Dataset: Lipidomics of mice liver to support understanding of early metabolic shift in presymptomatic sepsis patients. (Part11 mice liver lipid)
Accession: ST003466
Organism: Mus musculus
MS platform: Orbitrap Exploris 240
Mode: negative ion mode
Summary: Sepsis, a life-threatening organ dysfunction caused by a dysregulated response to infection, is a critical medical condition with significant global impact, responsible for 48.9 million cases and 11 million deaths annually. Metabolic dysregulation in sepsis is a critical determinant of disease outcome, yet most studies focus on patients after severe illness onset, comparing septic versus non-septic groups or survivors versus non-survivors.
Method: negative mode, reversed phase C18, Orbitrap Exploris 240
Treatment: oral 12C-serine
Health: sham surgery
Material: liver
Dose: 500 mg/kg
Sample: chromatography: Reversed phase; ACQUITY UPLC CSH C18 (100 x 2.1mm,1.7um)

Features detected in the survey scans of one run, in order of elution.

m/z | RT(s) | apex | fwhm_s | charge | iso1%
449.312 | 608 | 5.7e4 | 13 | - | -
771.575 | 608 | 5.6e4 | 11 | - | -
998.522 | 608 | 5.0e4 | 14 | 1 | 82
1035.563 | 608 | 2.2e5 | 13 | 1 | 35
1021.517 | 608 | 1.6e5 | 13 | 1 | 42
1019.513 | 608 | 1.1e5 | 16 | - | -
975.524 | 608 | 7.4e4 | 14 | - | -
905.532 | 608 | 6.9e4 | 15 | - | -
849.587 | 608 | 6.5e4 | 14 | - | -
1242.456 | 608 | 5.6e4 | 8 | - | -
281.950 | 608 | 5.4e4 | 10 | - | -
239.949 | 609 | 2.1e5 | 3 | - | -
225.897 | 609 | 1.8e5 | 3 | - | -
313.968 | 609 | 8.5e4 | 3 | - | -
323.997 | 609 | 6.3e4 | 6 | - | -
205.988 | 609 | 5.6e4 | 7 | - | -
1174.468 | 609 | 5.4e4 | 7 | 1 | 97
1085.509 | 609 | 5.2e4 | 14 | - | -
1356.436 | 609 | 4.8e4 | 6 | - | -
1227.486 | 610 | 6.6e4 | 16 | - | -
1086.497 | 610 | 1.1e5 | 18 | - | -
754.538 | 610 | 5.0e4 | 9 | - | -
1122.528 | 611 | 6.4e4 | 18 | - | -
1088.497 | 611 | 5.4e4 | 19 | - | -
924.594 | 612 | 1.9e5 | 14 | 1 | 46
846.480 | 612 | 8.5e4 | 11 | 1 | 57
299.919 | 612 | 5.9e4 | 21 | - | -
784.511 | 612 | 1.4e5 | 14 | 1 | 45
986.565 | 612 | 1.0e5 | 8 | - | -
846.577 | 612 | 6.1e4 | 8 | - | -
794.570 | 612 | 5.5e4 | 13 | - | -
1294.468 | 612 | 4.7e4 | 18 | - | -
254.957 | 613 | 1.7e5 | 14 | - | -
1054.552 | 613 | 8.6e4 | 7 | - | -
212.946 | 614 | 7.7e4 | 43 | - | -
747.484 | 614 | 7.8e4 | 15 | 1 | 40
751.457 | 615 | 1.5e5 | 18 | 1 | 35
322.886 | 615 | 4.8e4 | 16 | - | -
795.466 | 615 | 4.7e4 | 7 | - | -
215.868 | 616 | 2.4e5 | 13 | - | -
205.840 | 616 | 2.3e5 | 11 | - | -
217.866 | 616 | 1.6e5 | 12 | - | -
261.892 | 616 | 1.4e5 | 15 | - | -
750.325 | 616 | 1.4e5 | 12 | 1 | 34
231.917 | 616 | 1.1e5 | 11 | - | -
263.889 | 616 | 9.5e4 | 16 | - | -
760.354 | 616 | 8.4e4 | 18 | - | -
274.960 | 616 | 8.4e4 | 14 | - | -
352.854 | 616 | 7.9e4 | 9 | - | -
303.939 | 616 | 7.0e4 | 8 | - | -
361.889 | 616 | 5.5e4 | 5 | - | -
252.927 | 616 | 5.5e4 | 9 | - | -
219.892 | 616 | 5.1e4 | 11 | - | -
367.906 | 616 | 4.9e4 | 8 | - | -
297.869 | 616 | 4.8e4 | 13 | - | -
378.918 | 616 | 1.1e5 | 11 | - | -
434.872 | 616 | 9.5e4 | 14 | - | -
209.834 | 616 | 8.1e4 | 15 | - | -
638.833 | 616 | 5.9e4 | 10 | - | -
754.320 | 616 | 5.4e4 | 9 | - | -
218.817 | 616 | 5.2e4 | 13 | - | -
221.889 | 616 | 4.9e4 | 9 | - | -
232.915 | 616 | 4.9e4 | 13 | - | -
288.936 | 617 | 2.1e5 | 15 | 1 | 17
508.876 | 617 | 1.1e5 | 11 | - | -
502.859 | 617 | 9.9e4 | 12 | - | -
736.528 | 617 | 6.9e4 | 11 | 1 | 46
440.889 | 618 | 1.8e5 | 13 | - | -
372.901 | 618 | 1.5e5 | 13 | - | -
248.900 | 618 | 9.2e4 | 13 | - | -
294.885 | 618 | 9.1e4 | 12 | - | -
310.931 | 618 | 1.5e5 | 13 | - | -
257.819 | 618 | 1.3e5 | 11 | - | -
576.863 | 618 | 5.5e4 | 11 | - | -
220.814 | 618 | 5.3e4 | 13 | - | -
418.894 | 618 | 5.3e4 | 11 | - | -
228.846 | 618 | 5.2e4 | 10 | - | -
446.906 | 618 | 5.1e4 | 12 | - | -
316.887 | 618 | 4.7e4 | 11 | - | -
570.846 | 619 | 9.6e4 | 9 | - | -
246.965 | 619 | 6.5e4 | 13 | - | -
255.822 | 620 | 1.3e5 | 10 | - | -
223.840 | 620 | 6.8e4 | 13 | - | -
391.031 | 620 | 5.1e4 | 10 | - | -
259.816 | 620 | 4.8e4 | 9 | - | -
231.871 | 620 | 5.4e4 | 17 | - | -
396.000 | 620 | 5.0e4 | 5 | - | -
207.837 | 621 | 1.9e5 | 13 | - | -
1163.433 | 621 | 8.6e4 | 20 | - | -
260.932 | 621 | 5.2e4 | 30 | - | -
502.138 | 622 | 1.9e5 | 15 | 1 | 31
229.921 | 622 | 1.6e5 | 13 | - | -
229.874 | 622 | 1.4e5 | 22 | - | -
492.109 | 622 | 1.3e5 | 11 | - | -
241.946 | 622 | 8.9e4 | 9 | - | -
1156.413 | 622 | 8.1e4 | 17 | - | -
318.937 | 622 | 7.1e4 | 9 | - | -
1230.416 | 622 | 5.5e4 | 8 | 1 | 62
310.905 | 622 | 5.5e4 | 18 | - | -
1152.404 | 622 | 5.2e4 | 7 | - | -
872.494 | 622 | 5.2e4 | 7 | - | -
1012.479 | 622 | 4.7e4 | 3 | - | -
892.606 | 622 | 1.4e5 | 12 | - | -
827.497 | 622 | 1.2e5 | 16 | - | -
1093.440 | 622 | 8.9e4 | 14 | - | -
204.940 | 622 | 7.0e4 | 20 | - | -
887.488 | 623 | 1.8e5 | 16 | - | -
512.166 | 623 | 1.8e5 | 6 | 1 | 25
982.461 | 623 | 1.3e5 | 16 | - | -
957.465 | 623 | 1.2e5 | 12 | - | -
449.312 | 623 | 1.0e5 | 11 | - | -
522.195 | 623 | 8.3e4 | 14 | - | -
1045.435 | 623 | 6.2e4 | 11 | - | -
972.440 | 623 | 5.5e4 | 12 | - | -
1079.467 | 623 | 5.0e4 | 4 | - | -
1088.428 | 623 | 5.0e4 | 9 | - | -
1025.454 | 624 | 1.7e5 | 13 | - | -
1095.445 | 624 | 1.5e5 | 16 | - | -
949.513 | 624 | 1.5e5 | 14 | 1 | 74
1110.416 | 624 | 7.4e4 | 18 | 1 | 67
1038.489 | 624 | 5.6e4 | 18 | - | -
1162.430 | 624 | 1.4e5 | 18 | - | -
1048.445 | 624 | 1.1e5 | 18 | - | -
277.184 | 624 | 1.0e5 | 14 | - | -
1224.399 | 624 | 6.4e4 | 7 | - | -
1164.435 | 624 | 5.0e4 | 8 | - | -
1085.417 | 624 | 4.7e4 | 8 | - | -
826.495 | 625 | 2.5e5 | 16 | - | -
231.932 | 625 | 2.2e5 | 16 | - | -
866.511 | 625 | 1.2e5 | 14 | - | -
830.540 | 625 | 1.1e5 | 11 | 1 | 41
893.610 | 625 | 9.6e4 | 8 | - | -
997.504 | 625 | 8.3e4 | 16 | - | -
326.188 | 625 | 6.6e4 | 20 | - | -
1017.498 | 625 | 6.1e4 | 15 | - | -
889.471 | 625 | 4.9e4 | 7 | - | -
913.482 | 626 | 1.7e5 | 13 | - | -
958.470 | 626 | 8.7e4 | 13 | - | -
943.570 | 626 | 8.0e4 | 7 | - | -
1021.456 | 626 | 7.8e4 | 16 | - | -
971.443 | 626 | 7.8e4 | 17 | - | -
1030.472 | 626 | 6.9e4 | 8 | - | -
1012.481 | 626 | 6.7e4 | 11 | 1 | 59
944.443 | 626 | 5.3e4 | 16 | - | -
1024.446 | 626 | 5.3e4 | 7 | - | -
902.457 | 626 | 5.1e4 | 12 | 1 | 80
1029.465 | 626 | 4.8e4 | 16 | - | -
954.459 | 626 | 2.1e5 | 16 | 1 | 67
904.520 | 626 | 2.1e5 | 14 | - | -
203.087 | 626 | 2.0e5 | 11 | - | -
971.509 | 626 | 1.7e5 | 16 | - | -
920.462 | 626 | 1.6e5 | 9 | 1 | 48
919.495 | 626 | 1.3e5 | 17 | - | -
297.153 | 626 | 1.3e5 | 17 | - | -
344.135 | 626 | 1.1e5 | 10 | - | -
929.378 | 626 | 8.6e4 | 9 | 1 | 55
679.496 | 626 | 8.4e4 | 10 | - | -
840.470 | 626 | 8.3e4 | 15 | 1 | 52
949.459 | 626 | 8.0e4 | 13 | - | -
984.457 | 626 | 7.5e4 | 15 | - | -
867.466 | 626 | 7.4e4 | 9 | - | -
312.172 | 626 | 6.3e4 | 16 | - | -
362.875 | 626 | 6.2e4 | 18 | - | -
1033.474 | 627 | 2.3e5 | 17 | - | -
953.471 | 627 | 2.2e5 | 11 | - | -
1027.459 | 627 | 2.1e5 | 16 | - | -
343.995 | 627 | 2.0e5 | 15 | 1 | 20
899.505 | 627 | 1.1e5 | 13 | - | -
201.071 | 627 | 9.3e4 | 8 | - | -
927.380 | 627 | 8.0e4 | 11 | - | -
983.462 | 627 | 7.3e4 | 16 | - | -
962.475 | 627 | 5.5e4 | 18 | - | -
901.435 | 627 | 5.0e4 | 5 | - | -
938.480 | 627 | 5.0e4 | 12 | - | -
1032.407 | 627 | 4.9e4 | 15 | - | -
874.466 | 627 | 4.7e4 | 13 | - | -
829.535 | 628 | 2.3e5 | 12 | - | -
911.466 | 628 | 2.3e5 | 13 | - | -
912.471 | 628 | 2.1e5 | 13 | - | -
914.472 | 628 | 2.0e5 | 14 | 1 | 88
942.566 | 628 | 1.5e5 | 11 | - | -
203.074 | 628 | 1.1e5 | 13 | - | -
986.473 | 628 | 1.1e5 | 15 | - | -
291.200 | 628 | 9.3e4 | 12 | - | -
924.457 | 628 | 6.7e4 | 14 | - | -
926.501 | 628 | 5.8e4 | 11 | - | -
227.494 | 628 | 5.5e4 | 14 | - | -
835.477 | 628 | 4.9e4 | 5 | - | -
866.462 | 628 | 1.2e5 | 11 | - | -
1011.481 | 628 | 1.0e5 | 9 | - | -
1050.442 | 628 | 6.5e4 | 5 | - | -
1042.427 | 628 | 6.1e4 | 16 | - | -
948.508 | 629 | 2.0e5 | 15 | - | -
882.520 | 629 | 1.5e5 | 13 | 1 | 63
981.466 | 629 | 1.4e5 | 16 | - | -
910.431 | 629 | 5.9e4 | 7 | - | -
870.489 | 629 | 5.2e4 | 9 | - | -
1112.420 | 629 | 5.1e4 | 11 | 1 | 85
852.515 | 630 | 1.7e5 | 15 | 1 | 27
996.501 | 630 | 1.6e5 | 15 | - | -
